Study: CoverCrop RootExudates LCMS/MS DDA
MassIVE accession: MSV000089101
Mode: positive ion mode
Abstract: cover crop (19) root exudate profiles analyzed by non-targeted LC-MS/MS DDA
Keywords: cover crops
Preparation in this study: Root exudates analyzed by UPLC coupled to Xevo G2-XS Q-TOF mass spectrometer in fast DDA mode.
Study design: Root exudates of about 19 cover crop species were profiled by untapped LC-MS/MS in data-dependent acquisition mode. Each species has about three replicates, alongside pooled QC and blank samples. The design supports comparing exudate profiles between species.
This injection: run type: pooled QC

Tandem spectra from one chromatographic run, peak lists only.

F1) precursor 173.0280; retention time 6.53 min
# Weak, 0-10%
108.056; 116.060; 131.091; 143.090; 158.096; 159.110
# Strong, 10-100%
77.037; 77.041; 105.036; 105.072; 115.052; 117.075; 127.053; 128.062; 129.075; 130.073; 144.083; 158.108

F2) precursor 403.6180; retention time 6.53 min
# Strong, 10-100%
121.063; 135.081; 149.109; 179.148; 204.143; 227.120; 248.172; 279.137; 289.179; 299.109; 308.114; 321.120; 328.248; 345.160; 347.274; 363.176; 363.214; 364.178

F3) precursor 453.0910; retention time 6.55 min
# Weak, 0-10%
111.088; 121.031; 187.147; 208.072; 230.048; 234.178; 247.169; 257.204; 285.151; 360.161; 405.218; 423.344; 435.325; 435.342
# Strong, 10-100%
149.024; 171.003; 207.066; 229.048

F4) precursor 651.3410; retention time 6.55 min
# Strong, 10-100%
117.064; 176.085; 214.085; 251.216; 295.164; 367.069; 397.189; 440.250; 474.213; 505.082; 505.225; 549.036; 577.935; 593.344; 598.595; 605.320; 633.444; 647.291

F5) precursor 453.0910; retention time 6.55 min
# Weak, 0-10%
114.094; 150.024; 203.146; 208.071; 217.159; 230.044; 301.220; 327.112; 423.339; 434.198; 435.300; 435.321; 436.343
# Strong, 10-100%
149.025; 171.008; 207.065; 229.047; 229.060

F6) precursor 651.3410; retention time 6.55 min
# Strong, 10-100%
99.044; 113.100; 133.092; 235.097; 323.154; 368.298; 387.091; 398.707; 445.175; 559.314; 575.824; 586.228; 614.357; 633.311; 634.381; 634.753; 643.295; 643.888

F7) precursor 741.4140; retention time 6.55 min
# Weak, 0-10%
112.079; 166.087; 265.148; 310.215; 404.247; 433.228; 485.282; 581.256; 584.296; 598.382; 604.960; 651.837; 656.367; 684.230; 697.328; 706.160; 732.505
# Strong, 10-100%
741.421

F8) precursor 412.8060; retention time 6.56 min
# Strong, 10-100%
114.093; 123.064; 126.132; 149.023; 178.077; 207.068; 219.103; 266.220; 297.040; 298.243; 325.283; 330.152; 332.200; 373.144; 373.154; 395.214; 396.333; 397.304

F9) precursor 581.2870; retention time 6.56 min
# Strong, 10-100%
115.104; 151.051; 252.171; 276.737; 308.155; 317.157; 364.184; 367.788; 398.413; 409.982; 448.198; 457.765; 468.360; 491.352; 505.233; 564.281; 567.422; 581.281

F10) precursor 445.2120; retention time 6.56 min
# Strong, 10-100%
111.042; 173.103; 181.124; 185.133; 207.067; 210.150; 231.104; 236.140; 237.175; 249.153; 265.104; 267.096; 297.250; 298.149; 358.282; 385.169; 394.171; 428.260

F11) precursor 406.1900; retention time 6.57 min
# Strong, 10-100%
134.096; 138.127; 145.107; 188.154; 219.137; 219.149; 251.142; 257.167; 259.173; 319.220; 335.183; 347.180; 360.215; 365.199; 388.286; 389.196; 389.230; 389.291

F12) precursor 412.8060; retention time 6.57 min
# Strong, 10-100%
114.093; 133.068; 137.138; 149.029; 181.163; 189.058; 207.070; 217.156; 238.119; 258.181; 271.105; 284.222; 297.041; 298.180; 339.174; 355.081; 373.143; 395.258

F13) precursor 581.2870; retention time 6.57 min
# Strong, 10-100%
100.117; 114.098; 125.015; 228.161; 268.215; 296.247; 323.235; 333.174; 338.205; 342.223; 349.159; 357.230; 506.140; 509.405; 537.287; 564.370; 566.674; 581.292

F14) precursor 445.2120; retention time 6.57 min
# Strong, 10-100%
97.109; 121.105; 123.079; 147.081; 187.159; 192.080; 193.134; 207.067; 215.132; 259.141; 265.106; 265.120; 266.120; 355.707; 404.274; 416.232; 427.285; 428.294

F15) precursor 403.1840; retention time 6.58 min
# Strong, 10-100%
115.100; 145.102; 159.092; 169.081; 228.172; 235.096; 259.969; 289.256; 305.202; 319.119; 342.215; 358.038; 358.146; 361.264; 363.168; 363.211; 385.201; 385.310

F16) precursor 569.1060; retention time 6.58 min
# Strong, 10-100%
149.031; 171.008; 207.066; 219.145; 229.043; 229.055; 230.052; 286.184; 396.073; 403.117; 431.228; 431.242; 453.120; 464.750; 479.127; 514.299; 551.371; 552.332

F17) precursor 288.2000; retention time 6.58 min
# Weak, 0-10%
131.068; 142.044; 173.097; 174.061; 180.944; 188.146; 188.156; 201.126; 204.097; 205.174; 242.148; 271.096; 273.070
# Strong, 10-100%
119.090; 131.073; 146.098; 147.079; 147.102

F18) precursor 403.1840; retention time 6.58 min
# Strong, 10-100%
77.040; 82.082; 100.113; 107.092; 123.081; 164.156; 167.124; 185.077; 218.197; 222.077; 281.209; 288.154; 292.170; 292.198; 358.215; 363.177; 377.182; 386.218

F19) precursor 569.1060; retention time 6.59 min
# Weak, 0-10%
110.064; 317.213; 395.056; 403.097; 540.286; 553.313; 560.832
# Strong, 10-100%
114.094; 207.062; 207.069; 229.035; 229.049; 432.233; 453.121; 473.886; 479.143; 528.312; 532.104

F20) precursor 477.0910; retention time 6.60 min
# Strong, 10-100%
89.060; 112.109; 114.091; 163.115; 177.091; 207.069; 229.174; 265.116; 309.172; 370.179; 377.163; 393.213; 405.105; 431.177; 446.340; 456.834; 460.281; 467.793

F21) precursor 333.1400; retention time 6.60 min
# Strong, 10-100%
81.071; 114.062; 130.064; 170.108; 187.085; 195.104; 205.096; 217.136; 224.147; 231.149; 235.097; 237.127; 246.143; 263.176; 273.149; 275.164; 287.189; 288.207

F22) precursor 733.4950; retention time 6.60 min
# Strong, 10-100%
99.044; 133.090; 172.130; 177.113; 205.096; 219.128; 347.197; 377.161; 456.290; 511.136; 518.087; 533.293; 538.672; 621.776; 655.752; 715.488; 717.418; 717.440

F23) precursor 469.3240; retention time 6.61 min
# Weak, 0-10%
95.090; 209.164; 214.121; 265.248; 266.117; 272.114; 320.784; 398.320
# Strong, 10-100%
114.092; 166.125; 186.999; 195.191; 196.172; 379.305; 379.335; 391.723; 397.302; 469.318

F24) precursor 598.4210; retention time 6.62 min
# Strong, 10-100%
150.037; 239.089; 266.205; 266.215; 283.235; 284.220; 311.150; 392.270; 397.311; 464.771; 467.352; 468.346; 494.188; 517.237; 526.882; 545.313; 581.201; 581.431

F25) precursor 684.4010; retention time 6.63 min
# Strong, 10-100%
89.061; 115.097; 121.066; 121.071; 133.088; 165.097; 177.109; 191.110; 193.127; 209.111; 209.120; 221.135; 241.168; 397.253; 414.236; 429.260; 667.387; 676.733

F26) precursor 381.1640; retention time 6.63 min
# Strong, 10-100%
101.069; 109.111; 123.043; 131.060; 149.025; 161.130; 182.085; 229.158; 237.149; 242.098; 263.076; 266.195; 279.127; 288.203; 310.103; 321.214; 363.182; 363.209

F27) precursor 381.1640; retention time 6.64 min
# Strong, 10-100%
98.100; 125.106; 131.089; 149.023; 149.099; 207.062; 215.141; 286.196; 294.148; 299.226; 317.145; 319.233; 335.181; 363.187; 363.211; 364.171; 364.183; 381.160

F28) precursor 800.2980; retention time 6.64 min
# Weak, 0-10%
135.089; 152.137; 187.140; 260.146; 315.121; 325.137; 406.178; 408.255; 508.866; 527.210; 556.066; 603.197; 626.300; 685.250; 718.710; 753.829; 778.430
# Strong, 10-100%
800.304

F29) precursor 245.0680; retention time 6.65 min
# Strong, 10-100%
105.043; 105.074; 106.081; 110.061; 115.053; 122.065; 131.088; 143.085; 157.099; 160.114; 162.135; 175.047; 186.095; 188.117; 188.147; 216.168; 217.055; 226.095

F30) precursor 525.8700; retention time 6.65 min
# Strong, 10-100%
78.052; 100.117; 114.087; 114.095; 210.156; 266.210; 268.223; 268.717; 296.742; 304.758; 305.272; 341.254; 352.779; 378.330; 397.311; 460.186; 467.301; 492.387

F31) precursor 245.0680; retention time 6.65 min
# Strong, 10-100%
74.062; 79.056; 93.073; 105.038; 118.080; 119.063; 119.091; 130.066; 133.096; 138.092; 149.106; 153.033; 160.110; 175.136; 183.066; 189.157; 214.924; 228.144

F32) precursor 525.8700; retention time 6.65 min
# Strong, 10-100%
114.089; 155.012; 210.146; 210.159; 228.160; 266.215; 296.255; 340.704; 341.254; 352.798; 359.782; 361.300; 368.781; 397.305; 491.407; 492.368; 508.333; 509.281

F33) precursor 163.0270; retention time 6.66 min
# Weak, 0-10%
91.056; 104.062; 115.053; 117.072; 128.065; 129.069; 129.078; 130.073; 149.037
# Strong, 10-100%
119.086; 147.027; 148.034

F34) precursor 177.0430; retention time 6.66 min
# Weak, 0-10%
105.074; 115.054; 127.057; 128.059; 129.070; 133.101; 148.030; 163.054
# Strong, 10-100%
147.026; 161.043; 162.049

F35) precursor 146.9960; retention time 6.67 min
# Weak, 0-10%
77.044; 91.054; 102.041; 102.049; 102.055; 104.058; 104.067; 116.064
# Strong, 10-100%
68.978; 77.038; 103.055; 115.056; 121.012

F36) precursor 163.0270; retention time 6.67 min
# Weak, 0-10%
91.055; 115.054; 117.072; 128.061; 129.071; 149.038
# Strong, 10-100%
119.086; 147.027; 148.033

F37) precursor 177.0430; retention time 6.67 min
# Weak, 0-10%
91.054; 128.061; 129.068; 129.077; 133.101; 148.026; 148.034; 163.052; 163.062
# Strong, 10-100%
147.028; 161.043; 162.050

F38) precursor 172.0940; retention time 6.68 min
# Weak, 0-10%
115.054; 127.054; 128.062; 129.071; 143.094; 156.096; 158.096; 158.106
# Strong, 10-100%
141.071; 142.078; 143.084; 157.097; 157.105

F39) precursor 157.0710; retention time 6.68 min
# Weak, 0-10%
115.048; 116.066; 128.064; 129.070; 143.083
# Strong, 10-100%
115.057; 141.072; 142.072; 142.080

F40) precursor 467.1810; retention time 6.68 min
# Weak, 0-10%
114.095; 130.056; 166.099; 183.039; 187.106; 246.112; 263.131; 269.148; 282.182; 326.289; 381.170; 404.271; 433.220; 435.183; 458.762; 467.176
# Strong, 10-100%
245.098; 246.099

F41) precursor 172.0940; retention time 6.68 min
# Weak, 0-10%
88.021; 115.052; 115.059; 128.061; 141.081; 156.094; 158.103
# Strong, 10-100%
129.071; 141.070; 142.076; 143.084; 157.102

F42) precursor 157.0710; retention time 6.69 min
# Weak, 0-10%
116.059; 127.057; 127.067; 128.062; 128.068; 143.079
# Strong, 10-100%
115.056; 141.071; 142.076

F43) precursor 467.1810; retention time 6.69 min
# Weak, 0-10%
112.110; 181.131; 186.143; 210.147; 218.120; 246.105; 247.107; 254.102; 282.138; 285.147; 311.737; 318.253; 335.184; 389.200; 407.251; 409.260; 450.273
# Strong, 10-100%
245.099

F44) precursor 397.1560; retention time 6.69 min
# Strong, 10-100%
117.145; 161.049; 166.129; 167.092; 169.066; 174.138; 179.113; 196.164; 207.198; 227.148; 237.090; 242.134; 309.207; 319.226; 337.171; 344.160; 365.158; 368.191

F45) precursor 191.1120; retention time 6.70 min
# Weak, 0-10%
120.093; 131.085; 143.091; 147.075
# Strong, 10-100%
79.056; 91.053; 91.062; 105.071; 115.055; 117.071; 119.087; 123.080; 129.072; 133.098; 133.107; 135.082; 135.114; 147.083

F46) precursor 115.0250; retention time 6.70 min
# Weak, 0-10%
61.008; 63.021; 65.043; 66.047; 70.065; 73.007; 75.022; 87.022; 89.068; 93.010
# Strong, 10-100%
65.038; 87.025; 89.040

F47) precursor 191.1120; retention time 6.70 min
# Strong, 10-100%
79.055; 91.053; 103.057; 105.071; 106.075; 115.055; 117.069; 117.078; 119.087; 122.077; 123.081; 129.071; 130.075; 131.086; 133.101; 135.082; 147.079; 163.113

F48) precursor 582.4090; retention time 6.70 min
# Strong, 10-100%
112.111; 155.133; 207.096; 217.106; 257.133; 268.226; 287.100; 321.127; 361.289; 397.307; 424.364; 460.856; 500.246; 510.389; 537.245; 573.386; 573.428; 573.916

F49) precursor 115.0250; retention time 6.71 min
# Weak, 0-10%
63.019; 65.042; 74.015; 87.028; 91.012
# Strong, 10-100%
63.024; 89.039; 113.041

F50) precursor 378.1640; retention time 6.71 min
# Strong, 10-100%
131.088; 138.043; 147.056; 151.067; 157.099; 161.105; 184.178; 205.089; 209.163; 220.090; 295.181; 306.166; 318.170; 333.206; 337.146; 338.171; 343.218; 360.233

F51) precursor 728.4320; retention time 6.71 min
# Strong, 10-100%
89.057; 131.068; 133.087; 147.087; 165.084; 165.091; 175.091; 177.108; 209.133; 254.125; 344.069; 420.094; 594.270; 628.282; 669.266; 689.350; 711.271; 711.424

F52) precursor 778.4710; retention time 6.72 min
# Weak, 0-10%
89.059; 740.006
# Strong, 10-100%
99.046; 99.053; 133.087; 153.099; 187.139; 231.159; 231.170; 381.223; 425.232; 434.769; 510.392; 613.841; 654.247; 734.378; 761.453; 762.463

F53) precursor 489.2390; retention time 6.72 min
# Strong, 10-100%
122.109; 163.077; 181.087; 211.202; 265.107; 272.143; 289.152; 360.971; 386.687; 402.734; 413.181; 419.181; 460.242; 460.740; 472.286; 480.257; 480.765; 489.240

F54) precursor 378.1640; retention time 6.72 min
# Strong, 10-100%
141.098; 154.130; 179.113; 190.070; 199.160; 209.070; 233.117; 239.176; 246.135; 253.084; 255.044; 291.148; 291.192; 318.171; 318.187; 332.233; 342.207; 343.190

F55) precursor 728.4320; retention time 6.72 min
# Strong, 10-100%
93.071; 131.068; 133.090; 134.128; 165.094; 177.114; 224.009; 402.271; 491.217; 524.581; 578.966; 646.216; 710.268; 710.427; 711.373; 711.410; 712.401; 712.424

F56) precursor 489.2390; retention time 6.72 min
# Strong, 10-100%
112.116; 246.123; 278.174; 305.116; 387.772; 432.248; 446.287; 448.184; 460.232; 460.248; 460.743; 468.243; 469.181; 471.231; 472.281; 472.309; 480.259; 480.752

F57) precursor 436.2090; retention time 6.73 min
# Strong, 10-100%
155.134; 189.119; 193.082; 193.096; 213.126; 222.200; 237.146; 247.128; 275.182; 286.133; 309.250; 322.174; 377.187; 378.214; 391.209; 396.196; 405.226; 419.250

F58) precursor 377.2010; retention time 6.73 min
# Strong, 10-100%
87.064; 97.063; 131.086; 133.067; 176.124; 177.164; 179.103; 237.117; 238.113; 301.202; 303.169; 316.222; 319.189; 333.203; 337.201; 360.181; 360.313; 377.196

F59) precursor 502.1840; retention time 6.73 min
# Strong, 10-100%
179.115; 190.060; 209.164; 212.138; 273.116; 318.719; 324.751; 331.121; 368.164; 382.263; 385.658; 386.175; 397.294; 403.099; 444.191; 473.253; 484.261; 485.297

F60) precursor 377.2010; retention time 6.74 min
# Strong, 10-100%
98.098; 99.048; 114.100; 126.097; 137.091; 175.119; 233.156; 237.104; 237.119; 238.116; 289.168; 290.144; 303.153; 319.188; 333.203; 359.192; 359.214; 377.202

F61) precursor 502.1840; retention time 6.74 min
# Strong, 10-100%
107.056; 195.156; 196.084; 222.093; 251.109; 252.072; 265.102; 266.221; 278.156; 319.153; 331.117; 363.191; 401.029; 403.102; 461.165; 484.215; 485.202; 494.268

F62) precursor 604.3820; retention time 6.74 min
# Strong, 10-100%
99.053; 149.026; 189.130; 207.074; 217.084; 228.131; 265.110; 285.129; 301.235; 335.090; 398.163; 488.276; 494.241; 540.301; 540.763; 544.334; 584.717; 587.487

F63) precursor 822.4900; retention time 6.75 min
# Strong, 10-100%
99.042; 99.051; 133.083; 175.103; 309.199; 513.175; 552.445; 560.233; 652.906; 673.351; 702.862; 709.837; 743.457; 805.459; 805.491; 806.474; 806.505; 822.501

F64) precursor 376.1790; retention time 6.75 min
# Weak, 0-10%
99.060; 175.120; 179.076; 200.156; 207.101; 249.105; 276.130; 277.140; 287.136; 289.174; 320.266; 336.179; 360.194
# Strong, 10-100%
131.091; 237.110; 260.211; 312.229; 335.184

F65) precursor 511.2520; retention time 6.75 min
# Strong, 10-100%
114.090; 119.090; 153.080; 181.130; 201.045; 265.105; 265.117; 277.112; 279.162; 387.163; 395.194; 409.214; 451.259; 482.259; 482.761; 494.332; 502.278; 502.774

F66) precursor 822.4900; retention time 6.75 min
# Weak, 0-10%
249.132
# Strong, 10-100%
99.049; 117.094; 133.084; 133.094; 177.116; 213.148; 243.127; 481.197; 516.239; 554.200; 557.327; 655.222; 684.290; 759.229; 805.480; 806.486; 817.731

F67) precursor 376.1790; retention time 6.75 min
# Weak, 0-10%
271.185
# Strong, 10-100%
107.090; 108.099; 171.094; 200.110; 201.087; 223.102; 237.113; 263.116; 286.193; 289.152; 294.169; 317.176; 319.190; 335.223; 358.207; 359.183; 376.181

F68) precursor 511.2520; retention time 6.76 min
# Strong, 10-100%
167.069; 207.064; 263.133; 265.099; 265.110; 266.110; 287.100; 345.106; 363.119; 365.194; 398.683; 430.276; 460.220; 482.249; 482.755; 483.273; 496.288; 502.279

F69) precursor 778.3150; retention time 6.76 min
# Weak, 0-10%
113.099; 251.090; 270.092; 416.167; 425.247; 431.137; 516.246; 533.181; 560.250; 662.243; 762.471
# Strong, 10-100%
99.048; 269.093; 398.152; 504.190; 514.174; 515.229; 532.186

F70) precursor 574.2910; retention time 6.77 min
# Strong, 10-100%
89.061; 155.016; 211.104; 244.108; 320.165; 321.179; 415.197; 424.247; 427.190; 456.208; 488.285; 519.192; 528.279; 537.782; 538.130; 557.269; 557.294; 557.361

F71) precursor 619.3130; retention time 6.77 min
# Strong, 10-100%
99.079; 133.087; 135.080; 177.111; 255.182; 368.157; 463.301; 503.535; 508.270; 514.126; 517.171; 521.169; 522.273; 601.331; 602.291; 602.329; 611.364; 615.430

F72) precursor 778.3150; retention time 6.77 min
# Weak, 0-10%
416.160; 516.232; 533.182; 542.245
# Strong, 10-100%
99.050; 133.085; 269.095; 398.153; 416.174; 514.171; 515.225; 532.188; 560.251; 661.252; 761.323; 761.449; 761.476; 778.320

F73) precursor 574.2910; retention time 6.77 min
# Strong, 10-100%
147.118; 207.072; 246.150; 313.236; 345.207; 375.183; 384.675; 405.335; 430.207; 451.363; 476.364; 495.286; 521.199; 530.324; 545.369; 556.263; 557.866; 565.306

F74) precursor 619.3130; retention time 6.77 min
# Weak, 0-10%
135.083
# Strong, 10-100%
74.064; 133.068; 207.076; 233.162; 265.103; 309.710; 353.175; 423.167; 444.212; 459.227; 495.781; 503.191; 531.320; 576.338; 578.205; 602.269; 619.321
